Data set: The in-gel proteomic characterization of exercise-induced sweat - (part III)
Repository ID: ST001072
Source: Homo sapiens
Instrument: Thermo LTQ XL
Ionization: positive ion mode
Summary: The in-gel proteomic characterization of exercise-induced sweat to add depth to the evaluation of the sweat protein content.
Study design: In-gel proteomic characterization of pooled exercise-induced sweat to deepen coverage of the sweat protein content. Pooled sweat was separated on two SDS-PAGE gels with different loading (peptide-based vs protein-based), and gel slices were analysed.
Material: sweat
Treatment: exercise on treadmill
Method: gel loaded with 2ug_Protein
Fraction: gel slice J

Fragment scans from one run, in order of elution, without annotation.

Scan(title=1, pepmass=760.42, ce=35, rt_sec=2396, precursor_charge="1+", ms2={
    384.24: 10,
    429.09: 17,
    447.14: 23,
    560.24: 68,
    629.28: 30,
    647.24: 30,
    673.22: 76,
    732.45: 13,
    741.71: 13,
    742.38: 100
})

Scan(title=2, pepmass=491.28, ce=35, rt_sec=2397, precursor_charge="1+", ms2={
    265.05: 8,
    360.17: 9,
    378.09: 100,
    446.33: 4,
    463.22: 52,
    473.31: 24
})

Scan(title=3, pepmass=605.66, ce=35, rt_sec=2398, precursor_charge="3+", ms2={
    519.61: 100,
    571.48: 18,
    575.78: 23,
    576.50: 26,
    699.40: 48,
    700.51: 20,
    719.82: 19,
    760.37: 26,
    776.43: 36,
    778.41: 32
})

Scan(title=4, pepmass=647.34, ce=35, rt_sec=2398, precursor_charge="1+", ms2={
    524.05: 19,
    533.49: 23,
    534.17: 100,
    560.37: 19,
    564.44: 27,
    565.11: 21,
    582.39: 25,
    629.46: 60,
    630.47: 44,
    637.94: 24
})

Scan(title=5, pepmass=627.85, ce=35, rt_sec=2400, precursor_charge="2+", ms2={
    247.24: 31,
    375.39: 48,
    618.92: 35,
    730.37: 40,
    767.48: 28,
    862.59: 44,
    880.43: 100,
    944.79: 46,
    1008.46: 94,
    1107.74: 83
})

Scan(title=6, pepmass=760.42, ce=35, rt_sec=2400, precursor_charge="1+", ms2={
    384.15: 11,
    429.07: 17,
    447.09: 24,
    560.20: 58,
    629.28: 25,
    647.33: 29,
    673.27: 72,
    732.47: 9,
    742.34: 100,
    743.45: 9
})

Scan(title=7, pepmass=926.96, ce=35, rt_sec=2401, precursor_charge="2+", ms2={
    772.88: 22,
    840.30: 19,
    841.31: 13,
    854.06: 22,
    854.69: 19,
    863.09: 100,
    863.71: 21,
    896.20: 12,
    905.26: 32,
    909.73: 17
})

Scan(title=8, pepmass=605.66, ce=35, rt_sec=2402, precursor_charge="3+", ms2={
    519.41: 100,
    571.35: 23,
    576.00: 34,
    587.43: 21,
    588.24: 22,
    662.93: 31,
    699.44: 53,
    760.51: 32,
    775.99: 25,
    778.49: 48
})

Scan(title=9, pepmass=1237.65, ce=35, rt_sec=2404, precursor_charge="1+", ms2={
    699.48: 12,
    810.61: 8,
    891.58: 10,
    1020.70: 16,
    1037.69: 100,
    1073.61: 8,
    1090.60: 13,
    1091.64: 7,
    1219.80: 13,
    1220.77: 15
})

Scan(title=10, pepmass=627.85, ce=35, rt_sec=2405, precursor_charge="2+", ms2={
    375.26: 58,
    463.80: 28,
    619.02: 52,
    730.60: 41,
    767.48: 28,
    862.63: 34,
    880.47: 81,
    944.75: 42,
    1008.61: 100,
    1107.72: 84
})

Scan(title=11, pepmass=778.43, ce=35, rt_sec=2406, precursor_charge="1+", ms2={
    560.36: 6,
    629.22: 7,
    647.39: 10,
    665.53: 5,
    673.38: 7,
    742.41: 42,
    750.49: 6,
    760.40: 100
})

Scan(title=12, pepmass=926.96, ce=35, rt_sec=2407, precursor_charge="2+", ms2={
    773.27: 15,
    839.99: 9,
    840.84: 14,
    854.64: 30,
    863.40: 100,
    896.47: 10,
    905.35: 23,
    909.50: 17,
    912.32: 9,
    918.33: 9
})

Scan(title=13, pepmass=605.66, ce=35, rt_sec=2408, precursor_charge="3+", ms2={
    519.60: 100,
    576.17: 29,
    588.58: 11,
    663.11: 21,
    665.46: 12,
    699.49: 33,
    760.33: 26,
    776.24: 16,
    778.41: 25,
    827.54: 11
})

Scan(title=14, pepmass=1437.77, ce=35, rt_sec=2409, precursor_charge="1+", ms2={
    699.46: 14,
    810.49: 10,
    891.58: 11,
    1019.82: 10,
    1020.78: 19,
    1037.73: 100,
    1150.74: 7,
    1237.79: 12,
    1419.87: 19,
    1420.91: 26
})

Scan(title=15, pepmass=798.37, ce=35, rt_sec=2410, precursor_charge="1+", ms2={
    669.50: 100,
    753.58: 4,
    770.57: 25,
    779.56: 11,
    780.48: 14,
    781.44: 14
})

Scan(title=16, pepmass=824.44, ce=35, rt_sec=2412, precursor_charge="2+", ms2={
    636.40: 34,
    674.30: 57,
    683.33: 27,
    732.78: 100,
    765.45: 55,
    893.55: 47,
    1006.68: 46,
    1135.68: 34,
    1236.70: 53,
    1237.73: 26
})

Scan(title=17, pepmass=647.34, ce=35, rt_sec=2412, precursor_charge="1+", ms2={
    534.22: 100,
    560.28: 45,
    564.45: 60,
    565.11: 56,
    582.45: 49,
    583.11: 42,
    625.18: 39,
    629.43: 72,
    630.37: 48,
    638.20: 99
})

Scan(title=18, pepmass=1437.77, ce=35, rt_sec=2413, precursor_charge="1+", ms2={
    699.48: 14,
    810.63: 9,
    891.59: 9,
    1019.65: 7,
    1020.75: 21,
    1037.67: 100,
    1150.89: 7,
    1237.78: 11,
    1419.96: 21,
    1420.90: 23
})

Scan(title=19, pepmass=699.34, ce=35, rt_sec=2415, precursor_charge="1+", ms2={
    424.35: 52,
    491.23: 55,
    508.39: 91,
    536.32: 94,
    553.37: 100,
    554.45: 54,
    571.43: 74,
    664.30: 64,
    681.48: 49,
    682.46: 75
})

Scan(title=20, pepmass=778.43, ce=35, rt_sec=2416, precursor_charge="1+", ms2={
    560.21: 7,
    629.45: 6,
    647.35: 10,
    665.28: 7,
    673.24: 8,
    742.36: 43,
    750.51: 6,
    760.43: 100
})

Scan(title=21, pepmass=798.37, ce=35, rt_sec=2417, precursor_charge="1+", ms2={
    669.48: 100,
    753.58: 5,
    770.51: 25,
    779.62: 10,
    780.54: 13,
    781.55: 14
})

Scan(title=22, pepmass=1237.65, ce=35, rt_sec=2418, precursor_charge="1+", ms2={
    699.51: 11,
    891.60: 9,
    991.53: 9,
    1020.62: 17,
    1037.64: 100,
    1073.54: 9,
    1090.56: 15,
    1091.72: 8,
    1219.78: 11,
    1220.83: 17
})

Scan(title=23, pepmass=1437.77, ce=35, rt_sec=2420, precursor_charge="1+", ms2={
    699.47: 14,
    728.51: 6,
    810.55: 10,
    891.56: 8,
    1019.79: 9,
    1020.78: 18,
    1037.65: 100,
    1237.77: 11,
    1419.99: 21,
    1420.91: 25
})

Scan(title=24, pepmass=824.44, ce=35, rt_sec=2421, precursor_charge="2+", ms2={
    636.46: 41,
    674.27: 78,
    732.58: 100,
    765.47: 72,
    893.51: 71,
    1006.71: 78,
    1135.69: 57,
    1236.74: 77,
    1402.81: 43,
    1501.86: 31
})

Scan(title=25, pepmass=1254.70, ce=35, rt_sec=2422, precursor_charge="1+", ms2={
    636.37: 5,
    699.43: 6,
    749.41: 14,
    767.46: 8,
    862.45: 18,
    880.51: 11,
    1008.51: 8,
    1089.72: 26,
    1107.71: 100,
    1236.75: 7
})

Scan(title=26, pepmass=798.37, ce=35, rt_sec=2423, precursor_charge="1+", ms2={
    669.44: 100,
    753.50: 5,
    770.44: 27,
    779.66: 9,
    780.60: 14,
    781.53: 11
})

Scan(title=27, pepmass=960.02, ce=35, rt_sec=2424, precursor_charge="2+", ms2={
    765.51: 65,
    893.59: 56,
    928.35: 53,
    1006.73: 57,
    1236.78: 100,
    1237.77: 81,
    1347.88: 59,
    1364.74: 92,
    1365.89: 59,
    1463.83: 62
})

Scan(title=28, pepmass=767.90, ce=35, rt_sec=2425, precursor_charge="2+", ms2={
    636.50: 35,
    674.25: 100,
    675.21: 29,
    683.12: 36,
    750.48: 35,
    759.27: 38,
    893.57: 45,
    1006.64: 56,
    1007.68: 32,
    1236.76: 33
})

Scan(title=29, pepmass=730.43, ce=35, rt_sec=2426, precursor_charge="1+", ms2={
    242.19: 9,
    375.32: 10,
    484.31: 18,
    488.41: 11,
    547.45: 11,
    565.48: 72,
    583.50: 67,
    711.98: 22,
    712.60: 100,
    713.48: 7
})

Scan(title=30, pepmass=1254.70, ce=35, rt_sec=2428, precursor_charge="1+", ms2={
    699.44: 6,
    749.42: 15,
    767.37: 10,
    862.60: 18,
    880.54: 12,
    1008.59: 8,
    1089.73: 28,
    1107.70: 100,
    1236.82: 7
})

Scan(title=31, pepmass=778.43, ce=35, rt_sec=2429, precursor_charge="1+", ms2={
    560.36: 4,
    629.25: 9,
    647.41: 8,
    665.35: 7,
    673.45: 6,
    742.45: 38,
    750.55: 5,
    760.42: 100
})

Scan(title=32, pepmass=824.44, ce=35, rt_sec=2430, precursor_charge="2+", ms2={
    636.46: 46,
    674.67: 73,
    732.51: 100,
    733.13: 54,
    765.44: 90,
    893.64: 65,
    1006.68: 81,
    1135.67: 59,
    1236.76: 88,
    1402.83: 50
})

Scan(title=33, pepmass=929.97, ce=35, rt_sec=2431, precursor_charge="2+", ms2={
    775.93: 14,
    843.28: 7,
    844.35: 18,
    857.03: 11,
    857.84: 17,
    866.05: 100,
    866.70: 92,
    908.03: 16,
    908.74: 18,
    912.74: 9
})

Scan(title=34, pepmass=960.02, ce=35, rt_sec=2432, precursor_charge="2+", ms2={
    765.50: 52,
    893.57: 49,
    938.29: 64,
    1006.70: 50,
    1135.74: 52,
    1236.79: 100,
    1347.86: 61,
    1364.72: 74,
    1463.94: 68,
    1534.96: 46
})

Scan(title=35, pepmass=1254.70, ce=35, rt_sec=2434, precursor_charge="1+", ms2={
    636.26: 4,
    699.46: 5,
    749.52: 14,
    767.39: 10,
    862.55: 17,
    880.50: 11,
    1008.53: 8,
    1089.77: 27,
    1107.72: 100,
    1236.84: 6
})

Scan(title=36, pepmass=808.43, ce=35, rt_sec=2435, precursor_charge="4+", ms2={
    705.75: 11,
    887.29: 49,
    934.88: 5,
    940.57: 100,
    997.31: 14
})

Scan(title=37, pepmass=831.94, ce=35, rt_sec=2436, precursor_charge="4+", ms2={
    758.47: 42,
    759.83: 22,
    773.28: 48,
    780.43: 22,
    800.55: 42,
    814.34: 27,
    818.86: 66,
    1001.85: 100,
    1058.47: 31,
    1069.62: 25
})

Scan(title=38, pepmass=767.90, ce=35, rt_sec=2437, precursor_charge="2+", ms2={
    636.45: 48,
    674.03: 78,
    674.66: 100,
    683.23: 46,
    747.49: 40,
    750.88: 61,
    893.54: 83,
    894.71: 41,
    1006.68: 80,
    1236.81: 39
})

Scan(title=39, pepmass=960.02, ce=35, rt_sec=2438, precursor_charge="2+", ms2={
    765.58: 57,
    824.70: 55,
    893.66: 57,
    938.06: 51,
    1006.65: 46,
    1135.71: 48,
    1236.72: 100,
    1347.79: 48,
    1364.79: 97,
    1463.93: 87
})

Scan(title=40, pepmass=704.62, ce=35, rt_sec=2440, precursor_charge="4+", ms2={
    526.49: 37,
    584.95: 44,
    641.61: 63,
    677.21: 52,
    732.65: 97,
    768.10: 100,
    824.58: 81,
    874.10: 72,
    890.57: 46,
    960.36: 40
})

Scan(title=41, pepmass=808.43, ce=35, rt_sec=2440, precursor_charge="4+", ms2={
    705.81: 14,
    887.29: 57,
    934.91: 5,
    940.66: 100,
    997.40: 13
})

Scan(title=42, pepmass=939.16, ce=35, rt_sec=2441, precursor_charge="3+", ms2={
    641.59: 57,
    669.40: 71,
    916.94: 76,
    1074.39: 65,
    1168.77: 73,
    1236.81: 90,
    1237.66: 100,
    1336.06: 61,
    1352.89: 68,
    1451.94: 88
})

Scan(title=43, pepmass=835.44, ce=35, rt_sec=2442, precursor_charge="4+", ms2={
    758.57: 66,
    759.71: 43,
    765.51: 100,
    780.21: 64,
    803.40: 53,
    817.03: 31,
    817.86: 36,
    822.29: 76,
    1008.71: 67,
    1291.49: 35
})

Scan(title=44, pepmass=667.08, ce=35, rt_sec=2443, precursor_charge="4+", ms2={
    490.38: 26,
    602.15: 30,
    649.30: 27,
    702.63: 43,
    723.20: 29,
    726.38: 100,
    763.93: 41,
    787.76: 33,
    797.05: 29,
    851.73: 36
})

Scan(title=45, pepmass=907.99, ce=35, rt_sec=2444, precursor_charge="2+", ms2={
    647.40: 7,
    699.43: 8,
    742.35: 15,
    760.43: 27,
    778.46: 11,
    1037.74: 100,
    1038.71: 47,
    1150.75: 7,
    1324.80: 11,
    1325.80: 8
})

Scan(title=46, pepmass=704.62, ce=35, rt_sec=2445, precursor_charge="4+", ms2={
    526.45: 40,
    575.98: 34,
    585.00: 35,
    641.39: 49,
    677.03: 34,
    732.70: 66,
    768.18: 100,
    824.53: 62,
    857.79: 42,
    874.11: 73
})

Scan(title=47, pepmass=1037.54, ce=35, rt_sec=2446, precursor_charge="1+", ms2={
    571.41: 35,
    699.46: 48,
    711.52: 30,
    728.53: 27,
    810.48: 52,
    874.53: 31,
    891.54: 66,
    909.48: 25,
    1019.82: 75,
    1020.71: 100
})

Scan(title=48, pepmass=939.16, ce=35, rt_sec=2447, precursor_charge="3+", ms2={
    585.04: 40,
    669.48: 42,
    765.55: 34,
    916.82: 49,
    1069.71: 35,
    1168.72: 52,
    1236.74: 100,
    1237.83: 36,
    1352.87: 43,
    1451.97: 45
})

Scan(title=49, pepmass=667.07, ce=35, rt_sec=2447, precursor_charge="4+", ms2={
    630.33: 61,
    635.40: 32,
    636.18: 27,
    648.33: 100,
    649.46: 42,
    702.57: 36,
    726.27: 58,
    732.64: 31,
    763.87: 31,
    797.15: 23
})

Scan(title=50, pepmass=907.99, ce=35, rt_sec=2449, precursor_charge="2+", ms2={
    673.29: 6,
    699.44: 9,
    742.39: 14,
    760.38: 31,
    778.44: 13,
    1037.70: 100,
    1038.70: 42,
    1150.74: 7,
    1324.83: 12,
    1325.83: 6
})

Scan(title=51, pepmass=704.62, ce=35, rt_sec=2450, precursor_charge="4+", ms2={
    526.55: 36,
    576.00: 35,
    584.83: 34,
    641.41: 58,
    732.61: 77,
    767.93: 100,
    824.69: 93,
    874.37: 70,
    890.68: 49,
    960.03: 34
})

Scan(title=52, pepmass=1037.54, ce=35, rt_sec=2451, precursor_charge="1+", ms2={
    571.37: 31,
    699.45: 45,
    711.46: 28,
    728.54: 26,
    810.59: 41,
    874.45: 30,
    891.53: 51,
    909.55: 22,
    1019.74: 61,
    1020.69: 100
})

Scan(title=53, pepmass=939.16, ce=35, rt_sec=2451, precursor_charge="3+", ms2={
    669.55: 73,
    765.53: 48,
    893.54: 56,
    1074.45: 51,
    1168.80: 69,
    1236.97: 100,
    1237.91: 59,
    1281.81: 48,
    1352.87: 49,
    1451.91: 63
})

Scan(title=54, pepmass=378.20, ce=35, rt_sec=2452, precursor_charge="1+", ms2={
    237.22: 9,
    265.07: 100,
    333.03: 16
})

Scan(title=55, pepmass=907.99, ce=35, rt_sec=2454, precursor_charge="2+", ms2={
    560.19: 6,
    699.46: 7,
    742.47: 12,
    760.43: 27,
    778.42: 13,
    1037.64: 100,
    1038.68: 33,
    1150.78: 7,
    1237.78: 6,
    1324.85: 11
})

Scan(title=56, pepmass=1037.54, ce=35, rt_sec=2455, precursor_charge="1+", ms2={
    571.39: 30,
    699.48: 42,
    711.51: 25,
    728.47: 27,
    810.58: 44,
    874.48: 30,
    891.55: 50,
    909.55: 23,
    1019.65: 67,
    1020.67: 100
})

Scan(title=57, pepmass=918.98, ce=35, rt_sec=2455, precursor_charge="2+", ms2={
    787.69: 14,
    800.51: 15,
    897.46: 21,
    901.43: 15,
    1037.68: 22,
    1059.68: 100,
    1060.72: 50,
    1259.86: 20,
    1346.86: 54,
    1347.90: 34
})

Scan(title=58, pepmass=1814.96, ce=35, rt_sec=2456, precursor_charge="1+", ms2={
    699.41: 9,
    891.50: 8,
    1019.86: 8,
    1020.72: 15,
    1037.68: 100,
    1324.79: 14,
    1551.03: 8,
    1771.05: 11,
    1797.16: 16,
    1798.10: 14
})

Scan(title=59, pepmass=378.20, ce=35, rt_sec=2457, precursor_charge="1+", ms2={
    237.14: 9,
    265.06: 100,
    333.07: 15
})

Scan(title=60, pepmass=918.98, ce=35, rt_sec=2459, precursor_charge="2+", ms2={
    730.51: 14,
    800.62: 15,
    897.34: 20,
    901.80: 14,
    1037.70: 20,
    1059.65: 100,
    1060.73: 50,
    1259.81: 15,
    1346.90: 44,
    1347.91: 33
})

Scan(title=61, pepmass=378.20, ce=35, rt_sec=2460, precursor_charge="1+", ms2={
    237.15: 9,
    264.99: 100,
    333.16: 16
})

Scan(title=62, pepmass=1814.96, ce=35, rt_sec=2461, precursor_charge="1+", ms2={
    699.42: 10,
    810.54: 8,
    1020.66: 19,
    1037.68: 100,
    1237.80: 8,
    1324.74: 16,
    1550.97: 9,
    1771.11: 13,
    1797.04: 17,
    1798.03: 18
})

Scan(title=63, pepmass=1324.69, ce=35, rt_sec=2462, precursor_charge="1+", ms2={
    571.37: 8,
    699.47: 19,
    810.54: 12,
    891.54: 11,
    1019.66: 7,
    1020.73: 20,
    1037.66: 100,
    1150.79: 11,
    1306.81: 22,
    1307.75: 27
})

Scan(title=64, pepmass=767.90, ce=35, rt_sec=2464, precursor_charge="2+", ms2={
    636.50: 45,
    674.32: 100,
    683.25: 37,
    747.45: 29,
    750.54: 26,
    893.59: 50,
    1006.73: 52,
    1007.79: 28,
    1236.75: 29,
    1289.78: 29
})

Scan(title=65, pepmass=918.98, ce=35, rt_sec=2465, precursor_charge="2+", ms2={
    772.64: 13,
    800.50: 14,
    1037.68: 19,
    1059.69: 100,
    1060.71: 47,
    1172.77: 14,
    1259.80: 20,
    1346.89: 51,
    1347.87: 30,
    1459.98: 13
})

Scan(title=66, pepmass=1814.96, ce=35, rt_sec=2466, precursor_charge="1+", ms2={
    699.56: 8,
    891.59: 8,
    1019.71: 10,
    1020.65: 17,
    1037.61: 100,
    1237.71: 8,
    1324.81: 14,
    1771.11: 11,
    1797.08: 9,
    1798.10: 14
})

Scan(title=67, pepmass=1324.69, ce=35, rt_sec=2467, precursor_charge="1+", ms2={
    699.51: 15,
    810.52: 9,
    891.62: 11,
    1019.73: 7,
    1020.73: 19,
    1037.64: 100,
    1150.78: 11,
    1178.62: 7,
    1306.87: 22,
    1307.81: 24
})

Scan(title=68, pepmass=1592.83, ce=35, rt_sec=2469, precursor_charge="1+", ms2={
    555.24: 29,
    711.61: 63,
    826.55: 26,
    882.38: 39,
    935.35: 22,
    953.40: 100,
    1006.48: 37,
    1024.42: 95,
    1123.50: 48,
    1574.92: 21
})

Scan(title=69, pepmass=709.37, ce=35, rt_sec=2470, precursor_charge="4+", ms2={
    585.18: 74,
    641.69: 78,
    677.14: 68,
    740.76: 88,
    775.93: 100,
    776.61: 56,
    832.50: 57,
    833.18: 59,
    882.05: 55,
    882.83: 51
})

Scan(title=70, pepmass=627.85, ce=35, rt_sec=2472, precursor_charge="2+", ms2={
    247.22: 36,
    375.31: 75,
    463.99: 34,
    618.89: 53,
    730.50: 45,
    862.55: 50,
    880.62: 87,
    944.75: 45,
    1008.44: 100,
    1107.67: 95
})

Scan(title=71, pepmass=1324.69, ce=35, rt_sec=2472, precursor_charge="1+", ms2={
    571.49: 7,
    699.46: 18,
    810.63: 11,
    891.57: 11,
    1020.78: 18,
    1037.67: 100,
    1150.71: 11,
    1178.65: 7,
    1306.71: 25,
    1307.81: 30
})

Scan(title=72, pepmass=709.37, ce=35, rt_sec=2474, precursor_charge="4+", ms2={
    585.05: 83,
    641.63: 68,
    691.16: 56,
    740.72: 100,
    776.00: 55,
    776.62: 83,
    832.44: 59,
    833.80: 52,
    882.36: 62,
    896.11: 78
})

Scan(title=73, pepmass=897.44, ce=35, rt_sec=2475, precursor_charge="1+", ms2={
    669.51: 34,
    798.52: 100,
    869.62: 34
})

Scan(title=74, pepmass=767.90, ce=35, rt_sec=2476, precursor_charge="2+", ms2={
    619.12: 33,
    636.49: 31,
    674.28: 100,
    683.12: 40,
    749.43: 29,
    759.10: 34,
    893.53: 40,
    1006.74: 61,
    1135.75: 30,
    1236.68: 43
})

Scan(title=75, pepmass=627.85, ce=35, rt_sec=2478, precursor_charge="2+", ms2={
    247.19: 30,
    375.48: 34,
    463.93: 28,
    618.85: 54,
    730.50: 32,
    862.54: 35,
    880.43: 79,
    944.64: 47,
    1008.48: 100,
    1107.78: 61
})

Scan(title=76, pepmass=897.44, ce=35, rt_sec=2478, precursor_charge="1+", ms2={
    669.50: 33,
    798.48: 100,
    869.61: 33
})

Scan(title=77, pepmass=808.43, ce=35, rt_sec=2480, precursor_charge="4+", ms2={
    705.85: 12,
    887.39: 59,
    934.75: 5,
    940.06: 11,
    940.74: 100,
    997.40: 15,
    1258.68: 4
})

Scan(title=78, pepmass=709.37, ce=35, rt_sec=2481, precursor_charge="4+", ms2={
    585.07: 65,
    641.63: 87,
    677.19: 83,
    740.49: 78,
    741.37: 52,
    776.32: 100,
    777.25: 59,
    832.90: 98,
    881.85: 47,
    882.75: 69
})

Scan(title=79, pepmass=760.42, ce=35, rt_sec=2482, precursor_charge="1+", ms2={
    429.17: 13,
    447.10: 19,
    560.14: 58,
    629.31: 21,
    647.51: 19,
    673.32: 65,
    725.34: 10,
    732.53: 10,
    742.36: 100,
    743.57: 10
})

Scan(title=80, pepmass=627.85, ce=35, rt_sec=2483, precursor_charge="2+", ms2={
    247.24: 28,
    375.42: 56,
    463.92: 27,
    619.11: 37,
    730.52: 44,
    862.47: 38,
    880.43: 71,
    944.67: 38,
    1008.66: 86,
    1107.71: 100
})

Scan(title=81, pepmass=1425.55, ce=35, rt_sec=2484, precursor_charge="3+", ms2={
    1314.10: 28,
    1329.10: 43,
    1352.76: 36,
    1354.96: 34,
    1393.68: 60,
    1394.43: 100,
    1396.16: 33,
    1403.94: 31,
    1407.93: 60,
    1408.77: 67
})

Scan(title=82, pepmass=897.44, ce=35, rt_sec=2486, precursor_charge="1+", ms2={
    669.50: 35,
    797.93: 7,
    798.53: 100,
    869.60: 38
})

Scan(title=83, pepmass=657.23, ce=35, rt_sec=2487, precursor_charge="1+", ms2={
    204.09: 35,
    274.22: 14,
    292.08: 16,
    366.23: 100,
    626.92: 8,
    635.92: 14,
    638.40: 6,
    639.33: 8,
    640.11: 6,
    649.02: 7
})

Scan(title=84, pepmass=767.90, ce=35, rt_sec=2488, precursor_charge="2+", ms2={
    636.50: 33,
    674.32: 100,
    683.09: 30,
    749.52: 32,
    750.50: 23,
    759.26: 22,
    893.55: 50,
    1006.70: 43,
    1236.74: 30,
    1289.68: 23
})

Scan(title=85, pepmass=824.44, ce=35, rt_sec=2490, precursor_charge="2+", ms2={
    636.43: 42,
    674.27: 53,
    682.92: 23,
    732.65: 100,
    765.44: 63,
    893.65: 50,
    1006.64: 66,
    1135.74: 42,
    1236.79: 74,
    1402.76: 32
})

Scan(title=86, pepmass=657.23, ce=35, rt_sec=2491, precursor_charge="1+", ms2={
    203.99: 42,
    274.12: 22,
    292.02: 16,
    365.62: 11,
    366.25: 100,
    627.01: 14,
    635.99: 22,
    638.53: 8,
    639.56: 10,
    648.95: 13
})

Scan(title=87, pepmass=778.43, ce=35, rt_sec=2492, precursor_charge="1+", ms2={
    560.22: 7,
    629.18: 8,
    647.35: 9,
    665.38: 8,
    683.87: 11,
    684.68: 12,
    742.48: 45,
    750.56: 8,
    760.43: 100,
    768.92: 7
})

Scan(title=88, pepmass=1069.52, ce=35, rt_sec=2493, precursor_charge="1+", ms2={
    669.51: 42,
    798.65: 6,
    980.57: 9,
    997.68: 18,
    998.62: 14,
    1025.05: 15,
    1025.69: 54,
    1041.75: 100,
    1051.66: 58,
    1052.80: 16
})

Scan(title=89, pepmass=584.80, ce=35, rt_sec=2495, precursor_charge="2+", ms2={
    343.30: 13,
    483.29: 100,
    526.42: 17,
    535.48: 11,
    566.46: 51,
    567.38: 20,
    575.98: 16,
    614.59: 25,
    769.67: 13,
    957.64: 13
})

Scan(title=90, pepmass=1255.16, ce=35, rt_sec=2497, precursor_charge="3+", ms2={
    749.42: 18,
    767.40: 12,
    862.51: 22,
    863.53: 7,
    880.52: 13,
    1008.59: 8,
    1089.78: 23,
    1090.77: 13,
    1107.72: 100,
    1108.77: 45
})

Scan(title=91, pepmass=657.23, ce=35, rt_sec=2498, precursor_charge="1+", ms2={
    204.02: 28,
    274.14: 8,
    292.03: 9,
    366.30: 100,
    638.44: 5
})

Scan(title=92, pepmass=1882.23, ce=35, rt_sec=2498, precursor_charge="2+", ms2={
    1335.82: 14,
    1481.29: 21,
    1518.26: 14,
    1591.25: 36,
    1615.63: 31,
    1616.24: 18,
    1663.75: 14,
    1736.76: 100,
    1761.86: 45,
    1845.11: 11
})

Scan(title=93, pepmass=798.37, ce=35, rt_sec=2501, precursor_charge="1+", ms2={
    669.49: 100,
    753.50: 4,
    770.45: 27,
    779.65: 5,
    780.54: 11,
    781.57: 13
})

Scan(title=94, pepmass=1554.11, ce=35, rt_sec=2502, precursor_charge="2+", ms2={
    1038.82: 16,
    1327.56: 18,
    1335.67: 24,
    1407.98: 15,
    1408.60: 66,
    1481.19: 24,
    1535.81: 20,
    1537.00: 13,
    1615.94: 100,
    1761.93: 66
})

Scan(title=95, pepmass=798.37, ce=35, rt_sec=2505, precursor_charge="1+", ms2={
    669.48: 100,
    753.56: 4,
    770.55: 26,
    779.81: 6,
    780.58: 10,
    781.48: 12
})

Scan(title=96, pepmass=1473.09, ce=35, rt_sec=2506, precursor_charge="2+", ms2={
    657.13: 18,
    1145.05: 10,
    1254.57: 32,
    1327.53: 58,
    1399.98: 18,
    1454.83: 8,
    1615.82: 100,
    1761.35: 14,
    1762.01: 63,
    1980.97: 26
})

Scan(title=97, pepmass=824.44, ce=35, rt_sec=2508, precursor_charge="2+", ms2={
    636.45: 34,
    674.02: 29,
    674.64: 42,
    732.66: 100,
    765.41: 62,
    893.60: 65,
    1006.65: 71,
    1135.77: 52,
    1236.75: 81,
    1402.82: 46
})

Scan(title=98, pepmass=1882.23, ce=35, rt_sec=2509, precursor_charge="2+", ms2={
    1254.34: 19,
    1335.80: 11,
    1408.65: 16,
    1437.14: 19,
    1591.15: 65,
    1615.80: 71,
    1663.75: 18,
    1736.02: 12,
    1736.67: 100,
    1761.89: 60
})

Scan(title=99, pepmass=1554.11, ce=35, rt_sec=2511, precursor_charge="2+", ms2={
    1039.85: 17,
    1335.57: 32,
    1407.78: 24,
    1408.58: 56,
    1412.65: 15,
    1481.03: 18,
    1535.96: 15,
    1536.85: 16,
    1615.84: 100,
    1761.87: 67
})

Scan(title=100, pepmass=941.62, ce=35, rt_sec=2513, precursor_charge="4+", ms2={
    559.52: 33,
    572.37: 31,
    700.31: 76,
    778.49: 38,
    795.36: 47,
    906.50: 74,
    924.46: 100,
    1173.49: 50,
    1239.50: 64,
    1240.46: 31
})

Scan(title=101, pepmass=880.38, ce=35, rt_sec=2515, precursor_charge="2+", ms2={
    590.41: 100,
    629.25: 50,
    719.48: 83,
    742.31: 32,
    832.65: 50,
    862.65: 44,
    903.55: 89,
    904.68: 38,
    1018.63: 72,
    1131.84: 35
})

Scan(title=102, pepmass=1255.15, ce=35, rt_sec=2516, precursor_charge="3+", ms2={
    699.43: 7,
    749.45: 17,
    767.42: 13,
    862.46: 21,
    880.47: 15,
    1008.57: 8,
    1089.78: 24,
    1090.82: 12,
    1107.77: 100,
    1108.78: 46
})

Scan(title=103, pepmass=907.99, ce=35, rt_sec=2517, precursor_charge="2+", ms2={
    647.32: 7,
    699.47: 8,
    742.27: 14,
    760.44: 27,
    778.48: 14,
    1037.07: 7,
    1037.68: 100,
    1038.72: 34,
    1150.75: 7,
    1324.81: 13
})

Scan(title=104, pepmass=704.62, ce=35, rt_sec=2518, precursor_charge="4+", ms2={
    526.61: 39,
    641.33: 44,
    676.93: 35,
    732.48: 72,
    768.01: 100,
    824.50: 94,
    825.16: 38,
    857.63: 40,
    874.34: 87,
    960.25: 55
})

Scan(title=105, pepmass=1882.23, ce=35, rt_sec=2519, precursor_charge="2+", ms2={
    657.38: 10,
    1335.60: 14,
    1408.48: 13,
    1554.18: 9,
    1591.09: 44,
    1615.87: 33,
    1663.67: 16,
    1734.96: 9,
    1736.66: 100,
    1761.77: 35
})

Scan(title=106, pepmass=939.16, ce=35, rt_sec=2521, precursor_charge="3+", ms2={
    585.08: 48,
    669.55: 43,
    765.45: 39,
    1074.47: 48,
    1168.87: 49,
    1170.98: 41,
    1236.85: 100,
    1237.91: 42,
    1281.84: 41,
    1451.97: 51
})

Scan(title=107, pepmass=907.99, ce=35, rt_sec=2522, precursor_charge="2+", ms2={
    647.36: 6,
    673.31: 6,
    699.43: 8,
    742.34: 13,
    760.40: 28,
    778.40: 12,
    1037.73: 100,
    1038.72: 29,
    1150.72: 7,
    1324.85: 11
})

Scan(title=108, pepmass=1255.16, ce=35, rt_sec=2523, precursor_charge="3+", ms2={
    699.45: 7,
    749.46: 15,
    767.34: 12,
    862.42: 18,
    880.56: 12,
    1008.61: 9,
    1089.77: 18,
    1090.77: 11,
    1107.77: 100,
    1108.80: 48
})

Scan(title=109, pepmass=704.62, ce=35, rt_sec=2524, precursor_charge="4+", ms2={
    526.46: 47,
    535.32: 48,
    585.05: 81,
    641.60: 62,
    732.65: 98,
    768.03: 100,
    768.67: 74,
    824.54: 76,
    874.06: 96,
    890.59: 54
})

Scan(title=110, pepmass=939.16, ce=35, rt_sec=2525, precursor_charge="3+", ms2={
    893.60: 35,
    1074.50: 49,
    1090.89: 40,
    1168.74: 59,
    1236.76: 100,
    1237.83: 44,
    1281.92: 42,
    1352.86: 41,
    1451.94: 52,
    1452.98: 37
})

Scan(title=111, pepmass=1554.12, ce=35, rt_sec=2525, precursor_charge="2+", ms2={
    1039.84: 16,
    1335.42: 33,
    1407.70: 16,
    1408.61: 66,
    1489.91: 17,
    1536.08: 22,
    1537.09: 21,
    1615.94: 100,
    1761.38: 17,
    1762.01: 56
})

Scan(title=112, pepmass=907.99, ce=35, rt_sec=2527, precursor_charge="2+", ms2={
    560.22: 6,
    699.43: 8,
    742.43: 13,
    760.43: 27,
    778.42: 13,
    1037.68: 100,
    1038.66: 30,
    1150.74: 8,
    1237.81: 7,
    1324.81: 12
})

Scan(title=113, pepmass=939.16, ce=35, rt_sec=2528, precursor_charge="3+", ms2={
    669.53: 64,
    765.51: 62,
    893.64: 50,
    1074.96: 50,
    1168.77: 81,
    1236.99: 100,
    1237.85: 52,
    1281.84: 60,
    1352.92: 60,
    1451.98: 79
})

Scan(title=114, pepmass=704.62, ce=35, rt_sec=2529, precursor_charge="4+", ms2={
    526.58: 51,
    584.87: 32,
    641.62: 47,
    677.12: 44,
    732.64: 81,
    767.94: 70,
    768.65: 37,
    824.79: 100,
    874.09: 56,
    960.19: 32
})

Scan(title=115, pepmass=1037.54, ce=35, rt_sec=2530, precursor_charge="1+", ms2={
    699.55: 35,
    711.43: 33,
    728.66: 29,
    810.64: 46,
    873.63: 24,
    874.49: 28,
    891.61: 54,
    909.68: 22,
    1019.72: 52,
    1020.69: 100
})

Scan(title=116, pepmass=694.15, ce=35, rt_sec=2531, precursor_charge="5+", ms2={
    404.50: 43,
    410.96: 48,
    559.95: 41,
    651.87: 100,
    674.20: 40,
    707.54: 53,
    716.61: 99,
    791.25: 90,
    890.23: 45,
    946.28: 67
})

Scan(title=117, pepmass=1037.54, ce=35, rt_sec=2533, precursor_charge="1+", ms2={
    571.44: 24,
    699.42: 38,
    711.62: 30,
    728.44: 28,
    810.59: 45,
    874.46: 26,
    891.49: 49,
    909.60: 26,
    1019.67: 70,
    1020.67: 100
})

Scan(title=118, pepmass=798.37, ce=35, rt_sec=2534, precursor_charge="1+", ms2={
    669.44: 100,
    770.55: 27,
    779.71: 5,
    780.55: 10,
    781.48: 12
})
